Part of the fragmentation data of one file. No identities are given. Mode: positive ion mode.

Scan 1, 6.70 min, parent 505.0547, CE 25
mz,intensity
151.0392,181
164.0705,38
259.0925,28
279.9904,37
298.0007,23
360.0513,22
386.0324,434
402.0513,321
417.0747,999
420.0627,36
430.0225,89
435.0864,20

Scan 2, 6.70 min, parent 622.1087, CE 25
mz,intensity
151.0394,27
242.0342,34
264.0183,141
282.0289,999
300.0395,884
318.0502,38
324.0395,671
342.0502,160
352.0344,213
360.0395,327
370.0448,73
378.0507,69
380.0294,293
396.0608,68
397.0641,79
398.0397,129
440.0503,54
446.0771,54
464.0867,77

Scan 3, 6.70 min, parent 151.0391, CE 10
mz,intensity
89.0599,9
141.0548,10
151.0391,999

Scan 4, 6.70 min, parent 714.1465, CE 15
mz,intensity
248.0531,27
489.0821,999
507.0926,202

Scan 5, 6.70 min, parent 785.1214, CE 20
mz,intensity
178.2278,46
254.0165,117
272.0269,168
282.0120,21
296.0270,93
308.0267,64
324.0218,324
332.0272,110
342.0329,78
350.0374,403
352.0168,995
370.0275,442
376.0172,174
394.0267,173
412.0380,789
430.0487,999
433.0572,130
448.0593,27
609.0876,194

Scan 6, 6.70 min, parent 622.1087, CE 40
mz,intensity
151.0392,55
224.0234,37
227.0230,47
238.0389,242
242.0339,114
256.0495,508
260.0442,22
264.0183,120
274.0600,83
282.0288,999
300.0393,941
318.0502,39
324.0397,38

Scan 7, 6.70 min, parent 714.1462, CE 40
mz,intensity
151.0391,347
206.9966,48
227.0229,86
238.0390,467
241.0260,73
256.0495,999
264.0183,125
274.0601,159
282.0288,932
300.0394,903
318.0499,46
341.0335,93
355.0367,322
359.0445,105
370.0603,312
373.0469,185
386.0791,73
388.0706,371
404.0898,125
406.0812,449
414.0499,704
432.0598,42

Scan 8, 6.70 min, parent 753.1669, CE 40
mz,intensity
190.0180,42
194.9965,47
208.0283,207
213.0073,62
215.9972,37
219.0179,78
226.0389,114
234.0076,338
237.0071,50
252.0182,999
270.0287,391
276.0393,136
294.0289,60
294.0499,87
295.0965,34
321.0286,221
338.0544,47
339.0388,451
352.0708,60
357.0496,41
378.0505,84
396.0604,404

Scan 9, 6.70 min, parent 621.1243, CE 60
mz,intensity
98.9755,116
116.9858,101
150.0074,140
157.9915,75
161.0120,80
176.0020,384
190.0176,384
194.0126,884
194.9965,193
201.0071,146
208.0282,999
212.0229,92
213.0070,210
215.9967,155
219.0177,690
226.0388,509
234.0074,815
237.0284,297
252.0180,841
270.0286,204
276.0391,83
339.0388,78

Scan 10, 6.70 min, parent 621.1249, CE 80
mz,intensity
56.9649,488
84.9598,72
98.9755,212
110.9754,76
116.9859,215
128.9861,181
146.9965,120
150.0075,245
157.9914,70
169.0172,108
176.0020,470
181.0173,135
190.0176,402
194.0125,999
197.0122,74
199.0278,169
208.0282,767
212.0233,107
213.0073,65
219.0177,224
226.0388,226
237.0285,133

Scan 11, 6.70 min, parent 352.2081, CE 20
mz,intensity
72.0808,21
114.0664,999
176.0708,297
177.0548,335
187.1079,122
272.0268,32
296.0271,27
311.0920,22
324.0210,88
329.3239,30

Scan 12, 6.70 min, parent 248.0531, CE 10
mz,intensity
225.0072,6
231.0685,7
248.0531,999

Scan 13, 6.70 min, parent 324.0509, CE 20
mz,intensity
151.0393,64
238.0392,130
256.0497,268
257.0098,32
264.0184,125
274.0604,39
278.0999,58
280.0610,60
281.0452,22
282.0290,999
298.0716,60
300.0397,880
307.0991,37
318.0505,35
324.0511,138

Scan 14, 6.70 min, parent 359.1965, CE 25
mz,intensity
85.0274,9
154.1218,10
165.0538,8
166.0313,13
182.0805,5
183.0081,8
183.0645,15
341.1862,7
359.1964,999

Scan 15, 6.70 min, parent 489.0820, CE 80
mz,intensity
56.9650,157
108.0208,25
151.0392,68
151.0500,34
164.9859,29
165.9939,73
174.9705,50
175.9781,43
182.9967,49
184.0045,114
185.0122,21
192.9809,237
193.9887,356
199.0278,25
206.9967,24
209.0122,22
210.9915,230
211.9993,999
227.0227,74
230.0099,147
241.0260,25

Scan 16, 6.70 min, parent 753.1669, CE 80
mz,intensity
56.9650,496
84.9597,77
98.9755,227
110.9753,93
116.9861,208
128.9861,184
146.9966,84
150.0075,216
157.9916,93
169.0173,117
176.0020,463
179.0018,75
181.0174,130
190.0177,441
194.0126,999
199.0279,162
208.0283,709
212.0231,95
219.0176,231
226.0388,251
234.0077,78
237.0281,106

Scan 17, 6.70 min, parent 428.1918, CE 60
mz,intensity
81.0699,37
109.0648,30
111.0263,93
123.0442,225
137.0600,30
157.0318,81
180.0478,622
181.0508,36
196.9744,27
211.9464,32
212.9542,674
213.9384,53
224.0006,47
225.0083,27
230.9645,38
234.9926,87
236.9539,50
237.9622,53
254.9647,999
255.9712,47
269.9882,91
272.9751,153

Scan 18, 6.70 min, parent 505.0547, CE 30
mz,intensity
129.1024,21
151.0392,415
164.0708,193
201.1236,41
208.0608,23
254.0113,41
259.0924,30
279.9907,66
345.0285,34
360.0526,48
371.0093,102
386.0323,879
402.0510,999
415.0584,26
417.0745,830
420.0613,108
430.0216,25
435.0855,23

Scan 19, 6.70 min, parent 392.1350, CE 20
mz,intensity
149.0234,37
198.0583,71
199.0620,77
216.0646,69
216.1021,999
392.1343,335

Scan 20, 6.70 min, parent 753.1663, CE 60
mz,intensity
56.9648,72
98.9754,135
116.9858,83
150.0072,123
169.0170,80
176.0018,338
179.0017,81
190.0175,292
194.0125,893
194.9963,216
201.0070,141
208.0281,999
213.0075,228
215.9968,186
219.0177,638
226.0386,484
234.0075,800
237.0282,368
252.0179,838
270.0284,218
276.0392,75
339.0386,112

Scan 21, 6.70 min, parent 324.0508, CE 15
mz,intensity
151.0394,62
238.0393,33
256.0498,63
257.0099,30
264.0184,135
278.0999,76
280.0263,43
280.0609,93
281.0450,20
282.0290,999
298.0716,97
300.0396,842
318.0501,31
324.0510,684

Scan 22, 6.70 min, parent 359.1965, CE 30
mz,intensity
60.0797,6
84.0798,7
85.0275,18
100.0748,8
110.0956,13
133.0275,6
139.0746,9
152.1062,12
154.1219,45
163.0746,9
165.0539,8
166.0314,10
183.0085,5
183.0646,10
242.1170,7
341.1859,25
359.1965,999

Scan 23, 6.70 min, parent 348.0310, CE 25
mz,intensity
120.0807,41
151.0390,174
151.0751,41
153.0548,34
164.0707,692
172.0366,57
195.0652,58
246.9957,42
248.9877,36
262.0188,300
264.0222,121
277.0299,49
279.0454,691
280.0295,999
290.0255,116
291.0093,35
303.9880,44
305.0251,249
306.0087,61
320.0358,72
322.0514,120
348.0303,76

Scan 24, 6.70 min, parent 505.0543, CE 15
mz,intensity
151.0388,35
208.0601,23
298.0002,35
386.0309,44
417.0741,999
430.0217,277
461.0639,99
505.0534,238

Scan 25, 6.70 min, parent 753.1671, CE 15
mz,intensity
396.0605,999
414.0709,53
438.0712,34
591.1132,68
753.1683,25

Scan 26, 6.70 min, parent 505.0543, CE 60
mz,intensity
70.0650,56
84.0443,38
108.0206,33
141.0545,46
149.0472,195
150.0551,86
151.0391,975
164.0706,999
178.2248,34
181.9662,31
194.9739,31
196.9898,173
208.0056,50
208.9532,173
254.0110,235
268.0260,31
272.9840,102
313.9874,85
338.9824,36
354.0057,52
369.9999,42
372.0162,82

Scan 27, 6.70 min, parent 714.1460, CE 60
mz,intensity
151.0391,434
151.0499,67
192.9807,134
193.9887,306
206.9966,221
209.0121,220
210.9911,110
211.9992,893
223.0147,88
225.0068,135
227.0226,967
230.0097,166
238.0388,431
241.0261,312
245.0332,191
256.0493,999
259.0366,98
274.0596,143
326.0095,179
344.0202,94
355.0365,123
373.0457,31

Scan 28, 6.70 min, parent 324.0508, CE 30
mz,intensity
151.0393,83
209.0127,48
211.9996,29
220.0283,21
227.0231,157
238.0391,538
241.0264,35
245.0336,32
256.0497,999
257.0536,29
264.0182,58
274.0603,138
282.0290,400
300.0396,315

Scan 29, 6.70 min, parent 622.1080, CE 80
mz,intensity
56.9649,138
151.0389,32
165.9937,45
175.9784,37
181.0171,28
184.0042,93
192.9808,38
193.9887,348
199.0276,25
208.0280,32
209.0120,56
210.9913,44
211.9992,999
226.0151,22
227.0101,30
227.0224,219
230.0097,158
238.0387,32
245.0333,39
256.0492,70

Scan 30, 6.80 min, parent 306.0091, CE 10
mz,intensity
61.0474,17
68.0903,18
85.0463,25
152.9251,36
157.0369,35
178.2250,91
245.8490,33
262.0190,324
264.0191,31
264.9998,31
265.0214,35
280.0296,188
282.0281,47
283.0112,87
283.0315,156
288.0897,38
293.8304,16
301.0421,123
306.0086,999

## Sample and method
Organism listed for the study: Homo sapiens
Project: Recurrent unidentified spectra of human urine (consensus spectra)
